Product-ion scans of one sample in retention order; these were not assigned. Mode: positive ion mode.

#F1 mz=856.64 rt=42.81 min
| m/z | rel. int. |
|---|---|
| 199.169 | 90 |
| 200.173 | 12 |
| 227.200 | 100 |
| 228.204 | 15 |
| 255.232 | 26 |
| 256.235 | 5 |

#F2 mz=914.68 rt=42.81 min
| m/z | rel. int. |
|---|---|
| 233.174 | 75 |
| 259.169 | 12 |
| 285.009 | 13 |
| 291.216 | 18 |
| 299.061 | 24 |
| 307.263 | 13 |
| 355.070 | 15 |
| 359.028 | 38 |
| 360.027 | 13 |
| 407.816 | 31 |
| 425.827 | 86 |
| 426.828 | 26 |
| 434.850 | 15 |
| 443.836 | 31 |
| 447.291 | 17 |
| 481.817 | 100 |
| 482.817 | 29 |
| 505.336 | 15 |
| 523.390 | 71 |
| 524.391 | 43 |
| 563.376 | 17 |
| 621.420 | 23 |
| 679.460 | 21 |
| 737.503 | 21 |
| 795.546 | 27 |
| 853.584 | 27 |
| 911.626 | 30 |
| 912.630 | 47 |

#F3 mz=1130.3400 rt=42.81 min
| m/z | rel. int. |
|---|---|
| 157.122 | 50 |
| 159.138 | 12 |
| 167.034 | 11 |
| 167.055 | 4 |
| 175.133 | 100 |
| 176.136 | 7 |
| 233.175 | 46 |
| 285.010 | 11 |
| 291.216 | 6 |
| 299.060 | 14 |
| 307.263 | 5 |
| 341.017 | 5 |
| 342.993 | 5 |
| 355.069 | 11 |
| 359.028 | 80 |
| 360.029 | 26 |
| 361.026 | 22 |
| 362.027 | 4 |
| 413.267 | 7 |
| 563.374 | 11 |
| 621.418 | 6 |
| 679.464 | 6 |
| 737.505 | 17 |
| 795.542 | 19 |
| 853.583 | 19 |
| 911.623 | 20 |
| 969.682 | 8 |
| 1027.703 | 18 |

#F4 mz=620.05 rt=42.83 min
| m/z | rel. int. |
|---|---|
| 149.023 | 16 |
| 165.971 | 16 |
| 193.966 | 86 |
| 209.981 | 8 |
| 211.977 | 100 |
| 212.981 | 9 |
| 226.008 | 26 |
| 232.018 | 8 |
| 242.002 | 42 |
| 244.018 | 22 |
| 246.034 | 9 |
| 262.102 | 19 |
| 269.997 | 30 |
| 278.096 | 13 |
| 285.991 | 25 |
| 288.009 | 13 |
| 288.080 | 21 |
| 304.002 | 9 |
| 305.083 | 14 |
| 306.091 | 34 |
| 307.097 | 8 |
| 323.094 | 51 |
| 324.101 | 31 |
| 338.132 | 42 |
| 351.088 | 13 |
| 366.128 | 10 |
| 382.123 | 9 |
| 418.216 | 11 |

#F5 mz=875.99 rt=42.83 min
| m/z | rel. int. |
|---|---|
| 181.065 | 6 |
| 227.200 | 11 |
| 233.174 | 18 |
| 235.977 | 100 |
| 236.978 | 20 |
| 253.987 | 36 |
| 254.989 | 8 |
| 281.997 | 7 |
| 312.008 | 18 |
| 325.987 | 25 |
| 326.989 | 8 |
| 330.019 | 14 |
| 348.102 | 61 |
| 349.104 | 23 |
| 355.997 | 10 |
| 359.028 | 9 |
| 366.112 | 20 |
| 367.114 | 6 |
| 424.133 | 19 |
| 425.134 | 8 |
| 438.112 | 10 |
| 468.122 | 9 |
| 484.426 | 9 |
| 518.249 | 6 |
| 536.258 | 17 |
| 537.261 | 7 |
| 550.238 | 23 |
| 551.242 | 14 |

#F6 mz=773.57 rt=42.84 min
| m/z | rel. int. |
|---|---|
| 167.034 | 8 |
| 175.133 | 100 |
| 176.136 | 11 |
| 184.074 | 6 |
| 211.977 | 7 |
| 233.175 | 40 |
| 238.963 | 6 |
| 263.057 | 6 |
| 289.089 | 7 |
| 291.217 | 7 |
| 307.099 | 14 |
| 317.010 | 14 |
| 319.011 | 11 |
| 324.979 | 6 |
| 329.177 | 11 |
| 342.990 | 17 |
| 344.990 | 13 |
| 351.088 | 12 |
| 359.028 | 14 |
| 367.269 | 6 |
| 383.204 | 16 |
| 419.222 | 7 |
| 437.104 | 15 |
| 445.829 | 11 |
| 489.821 | 14 |
| 563.376 | 6 |
| 621.416 | 7 |
| 737.503 | 6 |

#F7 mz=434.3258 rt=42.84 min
| m/z | rel. int. |
|---|---|
| 57.071 | 11 |
| 71.086 | 15 |
| 149.023 | 100 |
| 150.027 | 9 |
| 167.034 | 5 |

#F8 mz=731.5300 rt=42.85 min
| m/z | rel. int. |
|---|---|
| 227.201 | 26 |
| 233.174 | 100 |
| 234.177 | 18 |
| 251.184 | 8 |
| 255.232 | 28 |
| 266.958 | 16 |
| 283.262 | 18 |
| 285.010 | 38 |
| 291.216 | 20 |
| 299.063 | 28 |
| 307.261 | 27 |
| 309.225 | 8 |
| 309.277 | 8 |
| 337.924 | 20 |
| 341.285 | 24 |
| 343.191 | 8 |
| 343.303 | 8 |
| 355.070 | 47 |
| 356.069 | 15 |
| 359.028 | 44 |
| 360.028 | 15 |
| 361.027 | 14 |
| 362.138 | 14 |
| 363.940 | 40 |
| 520.297 | 16 |
| 675.311 | 15 |
| 714.371 | 16 |
| 729.501 | 20 |

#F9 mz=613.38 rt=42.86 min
| m/z | rel. int. |
|---|---|
| 105.034 | 100 |
| 149.023 | 38 |
| 193.977 | 28 |
| 196.974 | 11 |
| 202.076 | 13 |
| 211.987 | 18 |
| 235.026 | 12 |
| 237.967 | 11 |
| 249.042 | 12 |
| 257.011 | 10 |
| 263.057 | 18 |
| 306.102 | 40 |
| 307.102 | 16 |
| 316.013 | 41 |
| 317.014 | 14 |
| 319.011 | 28 |
| 323.982 | 26 |
| 324.112 | 29 |
| 324.981 | 13 |
| 326.979 | 13 |
| 334.024 | 20 |
| 341.993 | 78 |
| 342.992 | 25 |
| 344.990 | 25 |
| 350.091 | 28 |
| 351.092 | 11 |
| 368.102 | 11 |
| 436.107 | 15 |

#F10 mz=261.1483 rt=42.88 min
| m/z | rel. int. |
|---|---|
| 57.071 | 14 |
| 71.086 | 14 |
| 121.029 | 5 |
| 149.023 | 100 |
| 150.027 | 9 |

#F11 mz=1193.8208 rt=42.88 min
| m/z | rel. int. |
|---|---|
| 149.023 | 100 |
| 150.027 | 31 |
| 151.028 | 7 |
| 167.034 | 11 |
| 171.005 | 8 |
| 189.016 | 12 |
| 301.141 | 38 |
| 302.144 | 6 |
| 413.266 | 79 |
| 414.269 | 21 |

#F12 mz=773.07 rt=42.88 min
| m/z | rel. int. |
|---|---|
| 233.174 | 100 |
| 234.178 | 14 |
| 251.185 | 12 |
| 289.087 | 13 |
| 291.215 | 22 |
| 307.099 | 21 |
| 309.226 | 14 |
| 317.010 | 23 |
| 319.011 | 18 |
| 324.979 | 13 |
| 329.177 | 16 |
| 342.990 | 24 |
| 344.989 | 17 |
| 349.257 | 11 |
| 351.088 | 19 |
| 359.028 | 15 |
| 367.268 | 15 |
| 383.204 | 34 |
| 419.224 | 13 |
| 437.104 | 22 |
| 447.290 | 11 |
| 463.212 | 17 |
| 505.333 | 12 |
| 523.252 | 13 |
| 621.416 | 13 |
| 679.363 | 14 |
| 679.463 | 14 |
| 737.502 | 18 |

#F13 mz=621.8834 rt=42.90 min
| m/z | rel. int. |
|---|---|
| 87.045 | 8 |
| 105.034 | 10 |
| 117.091 | 8 |
| 165.971 | 17 |
| 168.057 | 8 |
| 180.057 | 8 |
| 193.966 | 76 |
| 194.969 | 9 |
| 211.976 | 100 |
| 212.980 | 12 |
| 226.007 | 19 |
| 238.964 | 8 |
| 242.002 | 40 |
| 244.018 | 16 |
| 262.101 | 14 |
| 269.997 | 21 |
| 278.096 | 10 |
| 285.992 | 19 |
| 288.008 | 11 |
| 288.080 | 15 |
| 304.002 | 8 |
| 305.082 | 11 |
| 306.090 | 19 |
| 307.096 | 9 |
| 323.094 | 36 |
| 324.100 | 21 |
| 338.132 | 28 |
| 351.088 | 8 |

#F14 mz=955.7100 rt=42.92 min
| m/z | rel. int. |
|---|---|
| 133.086 | 9 |
| 149.023 | 100 |
| 150.027 | 9 |
| 157.122 | 51 |
| 159.138 | 9 |
| 167.034 | 7 |
| 175.133 | 94 |
| 176.136 | 8 |
| 227.013 | 12 |
| 233.175 | 32 |
| 310.310 | 9 |
| 357.018 | 9 |
| 359.028 | 23 |
| 360.028 | 8 |
| 407.816 | 10 |
| 425.827 | 28 |
| 443.836 | 10 |
| 481.816 | 24 |
| 482.819 | 11 |
| 562.412 | 8 |
| 563.390 | 18 |
| 564.403 | 9 |
| 621.418 | 8 |
| 679.457 | 12 |
| 737.501 | 11 |
| 795.541 | 11 |
| 853.589 | 10 |
| 911.627 | 13 |

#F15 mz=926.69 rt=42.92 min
| m/z | rel. int. |
|---|---|
| 133.086 | 9 |
| 149.023 | 90 |
| 150.027 | 8 |
| 157.122 | 48 |
| 159.139 | 9 |
| 175.133 | 100 |
| 176.137 | 8 |
| 195.084 | 13 |
| 221.961 | 7 |
| 233.175 | 40 |
| 282.278 | 10 |
| 291.216 | 8 |
| 294.913 | 11 |
| 299.062 | 11 |
| 355.069 | 6 |
| 359.029 | 26 |
| 360.028 | 7 |
| 403.203 | 7 |
| 404.206 | 12 |
| 425.827 | 14 |
| 429.234 | 28 |
| 430.236 | 21 |
| 431.234 | 14 |
| 481.818 | 14 |
| 535.269 | 7 |
| 537.311 | 77 |
| 538.315 | 20 |
| 538.459 | 7 |

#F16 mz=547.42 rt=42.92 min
| m/z | rel. int. |
|---|---|
| 117.091 | 5 |
| 149.023 | 6 |
| 171.138 | 74 |
| 172.141 | 9 |
| 227.200 | 100 |
| 228.204 | 16 |

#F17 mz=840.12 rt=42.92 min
| m/z | rel. int. |
|---|---|
| 117.091 | 6 |
| 149.023 | 100 |
| 150.027 | 4 |
| 167.034 | 12 |
| 171.138 | 9 |
| 199.169 | 10 |
| 227.200 | 10 |
| 255.232 | 11 |

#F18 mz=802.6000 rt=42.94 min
| m/z | rel. int. |
|---|---|
| 167.034 | 15 |
| 168.038 | 6 |
| 171.005 | 5 |
| 189.016 | 6 |
| 301.141 | 31 |
| 302.144 | 5 |
| 353.126 | 8 |
| 413.266 | 100 |
| 414.269 | 22 |

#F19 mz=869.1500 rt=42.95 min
| m/z | rel. int. |
|---|---|
| 149.023 | 100 |
| 150.027 | 5 |
| 157.122 | 12 |
| 167.034 | 13 |
| 175.133 | 24 |
| 211.977 | 9 |
| 233.175 | 9 |
| 299.061 | 5 |
| 359.029 | 4 |

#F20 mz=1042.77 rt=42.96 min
| m/z | rel. int. |
|---|---|
| 215.164 | 10 |
| 233.175 | 100 |
| 234.178 | 13 |
| 236.878 | 21 |
| 251.185 | 13 |
| 252.872 | 13 |
| 253.879 | 6 |
| 254.888 | 17 |
| 285.009 | 7 |
| 291.216 | 21 |
| 309.226 | 10 |
| 342.991 | 5 |
| 346.987 | 6 |
| 349.259 | 10 |
| 353.127 | 5 |
| 355.069 | 8 |
| 356.070 | 6 |
| 359.028 | 14 |
| 364.996 | 6 |
| 367.269 | 14 |
| 381.889 | 7 |
| 382.877 | 22 |
| 383.886 | 74 |
| 384.891 | 13 |
| 416.149 | 8 |
| 425.314 | 9 |
| 495.005 | 10 |
| 737.497 | 5 |

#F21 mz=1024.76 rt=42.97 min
| m/z | rel. int. |
|---|---|
| 229.008 | 42 |
| 233.175 | 100 |
| 233.196 | 7 |
| 234.179 | 8 |
| 242.284 | 44 |
| 243.288 | 6 |
| 291.216 | 26 |
| 299.062 | 5 |
| 307.101 | 5 |
| 307.962 | 7 |
| 309.226 | 13 |
| 319.010 | 5 |
| 324.101 | 5 |
| 342.996 | 5 |
| 355.068 | 6 |
| 359.020 | 23 |
| 367.270 | 8 |
| 391.281 | 7 |
| 413.266 | 23 |
| 563.375 | 7 |
| 621.415 | 8 |
| 679.461 | 20 |
| 737.499 | 8 |
| 795.543 | 15 |
| 853.583 | 15 |
| 911.615 | 11 |
| 912.630 | 7 |
| 969.667 | 19 |

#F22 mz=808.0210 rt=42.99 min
| m/z | rel. int. |
|---|---|
| 149.023 | 54 |
| 193.977 | 16 |
| 194.974 | 14 |
| 211.988 | 13 |
| 238.964 | 29 |
| 289.088 | 37 |
| 299.000 | 17 |
| 306.102 | 37 |
| 307.099 | 68 |
| 316.014 | 47 |
| 317.011 | 65 |
| 319.011 | 16 |
| 323.982 | 25 |
| 324.112 | 21 |
| 324.979 | 52 |
| 334.024 | 18 |
| 341.993 | 72 |
| 342.990 | 100 |
| 343.993 | 17 |
| 344.991 | 17 |
| 350.092 | 29 |
| 351.089 | 48 |
| 414.269 | 16 |
| 419.224 | 16 |
| 436.107 | 24 |
| 437.105 | 53 |
| 438.108 | 15 |
| 523.252 | 16 |

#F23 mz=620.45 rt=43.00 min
| m/z | rel. int. |
|---|---|
| 165.971 | 17 |
| 180.057 | 8 |
| 193.966 | 82 |
| 209.981 | 8 |
| 211.977 | 100 |
| 212.981 | 10 |
| 226.008 | 21 |
| 232.018 | 8 |
| 242.002 | 48 |
| 244.018 | 17 |
| 246.034 | 9 |
| 262.101 | 18 |
| 269.997 | 23 |
| 278.096 | 14 |
| 285.992 | 27 |
| 288.008 | 14 |
| 288.080 | 20 |
| 304.003 | 10 |
| 305.082 | 13 |
| 306.090 | 27 |
| 307.096 | 10 |
| 323.094 | 44 |
| 324.101 | 32 |
| 338.132 | 36 |
| 351.089 | 13 |
| 366.128 | 8 |
| 382.122 | 8 |
| 418.217 | 10 |

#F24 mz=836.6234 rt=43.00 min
| m/z | rel. int. |
|---|---|
| 175.133 | 73 |
| 193.966 | 34 |
| 211.977 | 55 |
| 227.013 | 100 |
| 227.200 | 23 |
| 231.211 | 20 |
| 233.175 | 40 |
| 255.008 | 26 |
| 255.232 | 41 |
| 303.268 | 33 |
| 323.094 | 19 |
| 324.101 | 21 |
| 339.138 | 18 |
| 357.018 | 97 |
| 358.022 | 26 |
| 359.027 | 21 |
| 363.940 | 41 |
| 396.363 | 30 |
| 397.367 | 48 |
| 398.372 | 19 |
| 414.372 | 20 |
| 415.376 | 21 |
| 441.030 | 23 |
| 448.395 | 21 |
| 458.909 | 25 |
| 469.144 | 24 |
| 474.906 | 30 |
| 475.911 | 18 |

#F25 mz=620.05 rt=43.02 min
| m/z | rel. int. |
|---|---|
| 149.023 | 13 |
| 165.971 | 15 |
| 175.133 | 15 |
| 180.057 | 10 |
| 193.966 | 77 |
| 209.981 | 9 |
| 211.977 | 100 |
| 226.007 | 17 |
| 242.002 | 47 |
| 244.018 | 16 |
| 246.034 | 9 |
| 255.985 | 9 |
| 262.101 | 20 |
| 269.997 | 23 |
| 278.096 | 15 |
| 285.992 | 29 |
| 288.008 | 16 |
| 288.080 | 22 |
| 304.002 | 11 |
| 305.083 | 13 |
| 306.091 | 33 |
| 307.097 | 9 |
| 323.094 | 45 |
| 324.101 | 29 |
| 338.132 | 42 |
| 351.089 | 13 |
| 366.127 | 11 |
| 418.216 | 14 |

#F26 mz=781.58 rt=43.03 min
| m/z | rel. int. |
|---|---|
| 167.034 | 50 |
| 175.133 | 100 |
| 176.136 | 11 |
| 199.169 | 7 |
| 227.201 | 11 |
| 233.175 | 45 |
| 249.042 | 6 |
| 263.057 | 8 |
| 291.216 | 8 |
| 299.061 | 6 |
| 319.011 | 21 |
| 321.006 | 8 |
| 342.990 | 7 |
| 344.990 | 14 |
| 346.984 | 8 |
| 359.029 | 10 |
| 367.269 | 7 |
| 393.295 | 9 |
| 413.265 | 7 |
| 437.105 | 6 |
| 457.114 | 8 |
| 459.114 | 7 |
| 505.336 | 6 |
| 563.376 | 8 |
| 569.241 | 7 |
| 621.420 | 8 |
| 679.460 | 6 |
| 737.501 | 7 |

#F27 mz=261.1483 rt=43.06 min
| m/z | rel. int. |
|---|---|
| 57.071 | 15 |
| 71.086 | 15 |
| 121.029 | 5 |
| 149.023 | 100 |
| 150.027 | 9 |

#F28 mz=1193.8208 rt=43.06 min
| m/z | rel. int. |
|---|---|
| 149.023 | 95 |
| 150.027 | 28 |
| 151.028 | 7 |
| 167.034 | 10 |
| 171.005 | 10 |
| 189.016 | 14 |
| 301.141 | 45 |
| 302.144 | 7 |
| 413.266 | 100 |
| 414.269 | 25 |

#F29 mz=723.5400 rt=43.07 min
| m/z | rel. int. |
|---|---|
| 150.027 | 17 |
| 157.122 | 13 |
| 167.034 | 16 |
| 171.138 | 5 |
| 175.133 | 27 |
| 197.154 | 6 |
| 203.070 | 5 |
| 227.200 | 20 |
| 233.175 | 12 |
| 289.088 | 5 |
| 307.099 | 5 |
| 311.294 | 100 |
| 317.011 | 5 |
| 337.311 | 5 |
| 342.990 | 10 |

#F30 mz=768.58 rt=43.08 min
| m/z | rel. int. |
|---|---|
| 199.169 | 89 |
| 200.173 | 12 |
| 227.200 | 100 |
| 228.204 | 16 |

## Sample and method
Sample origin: Theonella swinhoei
Mass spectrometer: Q Exactive
Preparation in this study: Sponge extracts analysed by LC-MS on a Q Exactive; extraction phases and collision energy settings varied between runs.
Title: Theonella swinhoei (white chemotype)
MassIVE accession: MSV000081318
